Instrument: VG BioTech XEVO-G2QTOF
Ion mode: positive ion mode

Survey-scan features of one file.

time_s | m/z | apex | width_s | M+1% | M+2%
397 | 496.194 | 5.4e2 | 2 | - | -
397 | 1039.391 | 1.3e3 | 2 | 28 | -
397 | 1021.396 | 9.8e2 | 1 | 79 | 24
397 | 535.232 | 6.0e2 | 1 | - | -
398 | 1039.373 | 1.1e3 | 1 | - | -
398 | 1019.359 | 8.5e2 | 1 | 55 | -
398 | 530.181 | 5.5e2 | 1 | - | -
398 | 556.266 | 5.1e2 | 1 | - | -
398 | 1055.389 | 1.2e3 | 1 | - | -
398 | 512.182 | 6.1e2 | 1 | - | -
398 | 1036.344 | 7.0e2 | 2 | - | -
398 | 545.234 | 5.5e2 | 1 | - | -
398 | 491.177 | 1.1e3 | 1 | - | -
398 | 1021.353 | 6.6e2 | 2 | - | -
398 | 491.171 | 1.4e3 | 3 | - | -
398 | 556.254 | 9.0e2 | 2 | - | -
398 | 569.224 | 5.1e2 | 1 | - | -
398 | 1021.380 | 9.6e2 | 1 | - | -
398 | 545.215 | 9.4e2 | 3 | - | -
399 | 1036.367 | 1.0e3 | 2 | - | -
399 | 332.086 | 5.6e2 | 2 | - | -
399 | 450.196 | 4.5e2 | 2 | - | -
399 | 553.245 | 6.1e2 | 1 | - | -
399 | 536.240 | 5.5e2 | 1 | - | -
399 | 513.198 | 4.6e2 | 1 | - | -
399 | 1055.402 | 5.6e2 | 1 | - | -
399 | 1020.380 | 5.0e2 | 1 | - | -
399 | 1035.344 | 1.2e3 | 1 | - | -
400 | 566.144 | 4.6e2 | 4 | - | -
400 | 549.164 | 5.6e2 | 1 | - | -
400 | 553.253 | 4.6e2 | 1 | - | -
400 | 324.098 | 4.3e2 | 1 | - | -
400 | 334.087 | 6.3e2 | 1 | 63 | -
400 | 527.120 | 4.8e2 | 1 | - | -
400 | 316.110 | 4.2e2 | 1 | - | -
400 | 332.084 | 6.4e2 | 1 | - | -
400 | 203.179 | 5.0e2 | 1 | - | -
401 | 502.262 | 5.6e2 | 2 | - | -
401 | 249.188 | 6.4e2 | 1 | - | -
401 | 203.177 | 6.4e2 | 2 | - | -
401 | 565.160 | 5.0e2 | 1 | - | -
401 | 537.248 | 4.9e2 | 1 | - | -
401 | 334.086 | 4.5e2 | 1 | - | -
402 | 249.183 | 6.7e2 | 1 | 18 | -
402 | 651.298 | 4.3e2 | 1 | 40 | -
402 | 158.003 | 6.2e2 | 3 | - | -
402 | 495.200 | 4.2e2 | 1 | - | -
403 | 650.295 | 8.3e2 | 1 | - | -
404 | 158.002 | 4.9e2 | 2 | - | -
405 | 112.017 | 7.1e2 | 5 | - | -
405 | 579.184 | 5.9e2 | 3 | 40 | -
405 | 541.222 | 6.0e2 | 1 | - | -
405 | 493.193 | 5.9e2 | 1 | - | -
405 | 163.038 | 4.5e2 | 2 | - | -
405 | 503.212 | 8.2e2 | 4 | 28 | -
405 | 496.200 | 5.7e2 | 1 | 17 | -
405 | 523.220 | 5.7e2 | 3 | - | -
405 | 558.251 | 9.9e2 | 3 | - | -
405 | 112.020 | 5.9e2 | 2 | - | -
407 | 541.226 | 5.2e2 | 1 | 39 | -
407 | 528.195 | 6.2e2 | 1 | - | -
408 | 158.961 | 6.1e2 | 12 | - | -
409 | 519.198 | 4.3e2 | 1 | - | -
410 | 110.019 | 4.5e2 | 2 | - | -
410 | 509.189 | 8.5e2 | 1 | - | -
410 | 520.209 | 5.3e2 | 1 | - | -
410 | 566.217 | 4.9e2 | 3 | - | -
411 | 393.243 | 6.8e2 | 3 | - | -
411 | 421.249 | 5.3e2 | 1 | - | -
411 | 510.185 | 5.4e2 | 1 | - | -
411 | 393.237 | 6.3e2 | 1 | 28 | -
411 | 509.168 | 6.3e2 | 1 | - | -
412 | 586.239 | 4.4e2 | 1 | - | -
412 | 509.182 | 1.3e3 | 4 | - | -
412 | 519.212 | 8.4e2 | 1 | - | -
412 | 565.216 | 1.0e3 | 1 | - | -
413 | 519.203 | 9.5e2 | 1 | - | -
414 | 228.195 | 5.6e2 | 3 | - | -
414 | 533.205 | 4.7e2 | 1 | - | -
414 | 689.356 | 1.1e3 | 2 | - | -
414 | 405.275 | 4.3e2 | 2 | - | -
415 | 631.278 | 6.0e2 | 3 | - | -
415 | 653.331 | 4.4e2 | 1 | 41 | -
415 | 441.301 | 8.9e2 | 2 | - | -
415 | 423.293 | 5.3e2 | 1 | 38 | -
415 | 671.363 | 8.8e2 | 1 | - | -
415 | 534.222 | 8.7e2 | 4 | - | -
415 | 405.282 | 4.7e2 | 1 | - | -
415 | 653.320 | 4.1e2 | 1 | - | -
415 | 228.197 | 5.2e2 | 1 | - | -
416 | 689.350 | 6.5e2 | 1 | - | -
416 | 630.266 | 9.0e2 | 1 | - | -
416 | 423.286 | 4.3e2 | 2 | - | -
417 | 671.353 | 5.0e2 | 1 | 34 | -
417 | 228.195 | 4.5e2 | 1 | - | -
417 | 675.261 | 4.3e2 | 1 | 41 | -
418 | 158.003 | 6.5e2 | 5 | - | -
419 | 533.209 | 5.6e2 | 1 | - | -
419 | 158.961 | 7.2e2 | 4 | - | -
420 | 527.186 | 4.4e2 | 1 | - | -
422 | 163.037 | 4.9e2 | 1 | - | -
423 | 112.017 | 9.9e2 | 20 | - | -
424 | 539.273 | 6.8e2 | 2 | - | -
424 | 539.265 | 4.8e2 | 2 | - | -
424 | 184.985 | 4.2e2 | 1 | - | -
424 | 158.002 | 6.7e2 | 2 | - | -
426 | 158.959 | 4.2e2 | 2 | - | -
428 | 541.207 | 6.5e2 | 3 | 18 | -
430 | 529.191 | 4.2e2 | 1 | - | -
433 | 158.961 | 5.5e2 | 4 | - | -
434 | 158.003 | 5.2e2 | 3 | - | -
439 | 163.040 | 4.6e2 | 1 | - | -
443 | 634.287 | 5.0e2 | 1 | 59 | -
443 | 634.308 | 7.8e2 | 3 | - | -
443 | 158.006 | 4.6e2 | 1 | - | -
444 | 158.961 | 5.5e2 | 5 | - | -
445 | 634.311 | 5.6e2 | 1 | 27 | -
447 | 163.037 | 4.2e2 | 2 | - | -
447 | 158.003 | 6.5e2 | 1 | - | -
448 | 450.230 | 4.2e2 | 1 | 29 | -
449 | 537.262 | 5.3e2 | 1 | - | -
449 | 450.236 | 4.4e2 | 1 | - | -
449 | 519.239 | 5.7e2 | 2 | - | -
450 | 158.003 | 5.0e2 | 3 | - | -
450 | 177.058 | 4.9e2 | 1 | - | -
451 | 184.984 | 4.6e2 | 3 | - | -
451 | 111.520 | 4.2e2 | 2 | - | -
452 | 316.284 | 4.5e2 | 1 | - | -
453 | 316.281 | 4.3e2 | 1 | - | -
453 | 316.287 | 5.2e2 | 2 | - | -
453 | 158.001 | 5.7e2 | 1 | - | -
455 | 158.964 | 4.2e2 | 1 | - | -
456 | 184.987 | 4.5e2 | 2 | - | -
457 | 158.961 | 4.3e2 | 2 | - | -
458 | 184.986 | 4.9e2 | 0 | - | -
459 | 158.002 | 5.7e2 | 3 | - | -
462 | 325.590 | 7.0e2 | 1 | - | -
462 | 304.574 | 9.7e2 | 2 | - | -
463 | 1059.331 | 4.9e2 | 1 | - | -
463 | 552.227 | 1.2e3 | 1 | - | -
463 | 1024.398 | 5.7e2 | 1 | - | -
463 | 324.094 | 4.5e2 | 1 | - | -
463 | 1038.401 | 4.3e2 | 1 | 78 | -
463 | 316.104 | 4.3e2 | 2 | - | -
464 | 1038.429 | 5.8e2 | 1 | - | -
464 | 325.591 | 1.1e3 | 2 | - | -
464 | 529.229 | 6.2e2 | 2 | - | -
464 | 305.573 | 4.8e2 | 2 | - | -
464 | 556.262 | 6.3e2 | 1 | - | -
464 | 550.163 | 6.3e2 | 2 | - | -
464 | 1059.351 | 6.2e2 | 1 | - | -
464 | 475.175 | 4.2e2 | 0 | - | -
464 | 1049.843 | 5.0e2 | 1 | 84 | -
464 | 551.148 | 5.0e2 | 1 | - | -
464 | 326.088 | 1.1e3 | 3 | 30 | -
464 | 552.224 | 1.1e3 | 2 | 32 | -
464 | 304.571 | 9.5e2 | 1 | 45 | -
465 | 1038.402 | 4.4e2 | 1 | - | -
465 | 324.091 | 5.4e2 | 1 | - | -
465 | 1059.332 | 4.7e2 | 0 | - | -
465 | 325.079 | 1.1e3 | 1 | - | -
465 | 304.576 | 9.7e2 | 3 | - | -
465 | 514.216 | 4.3e2 | 2 | - | -
466 | 1023.408 | 5.6e2 | 1 | - | -
466 | 184.986 | 4.6e2 | 5 | - | -
466 | 528.221 | 8.4e2 | 1 | - | -
467 | 549.162 | 4.3e2 | 1 | - | -
470 | 158.003 | 4.7e2 | 4 | - | -
470 | 158.959 | 4.8e2 | 1 | - | -
471 | 184.984 | 5.8e2 | 3 | - | -
471 | 318.303 | 6.9e2 | 1 | - | -
472 | 511.192 | 9.2e2 | 1 | 31 | -
473 | 318.299 | 1.0e3 | 2 | 30 | -
473 | 511.196 | 5.9e2 | 1 | - | -
473 | 158.001 | 5.4e2 | 2 | - | -
473 | 139.988 | 4.4e2 | 1 | - | -
474 | 318.295 | 6.0e2 | 1 | - | -
475 | 112.020 | 8.8e2 | 1 | - | -
478 | 90.503 | 5.0e2 | 1 | - | -
480 | 184.981 | 4.8e2 | 1 | - | -
480 | 158.002 | 4.7e2 | 8 | - | -
481 | 184.985 | 5.9e2 | 3 | - | -
481 | 90.505 | 5.1e2 | 1 | - | -
484 | 184.986 | 4.8e2 | 0 | - | -
485 | 158.961 | 5.2e2 | 1 | - | -
485 | 184.983 | 4.7e2 | 1 | - | -
485 | 112.017 | 1.2e3 | 16 | - | -
485 | 183.077 | 4.9e2 | 1 | - | -
486 | 183.081 | 6.2e2 | 4 | 22 | -
487 | 184.984 | 5.8e2 | 1 | - | -
488 | 184.987 | 6.2e2 | 4 | - | -
489 | 139.987 | 4.6e2 | 1 | - | -
489 | 163.039 | 4.1e2 | 3 | - | -
489 | 158.959 | 4.5e2 | 1 | - | -
490 | 158.004 | 4.8e2 | 3 | - | -
491 | 111.521 | 4.2e2 | 5 | - | -
492 | 184.987 | 4.9e2 | 1 | - | -
493 | 158.002 | 5.0e2 | 2 | - | -
493 | 163.039 | 4.8e2 | 2 | - | -
495 | 158.002 | 4.3e2 | 2 | - | -
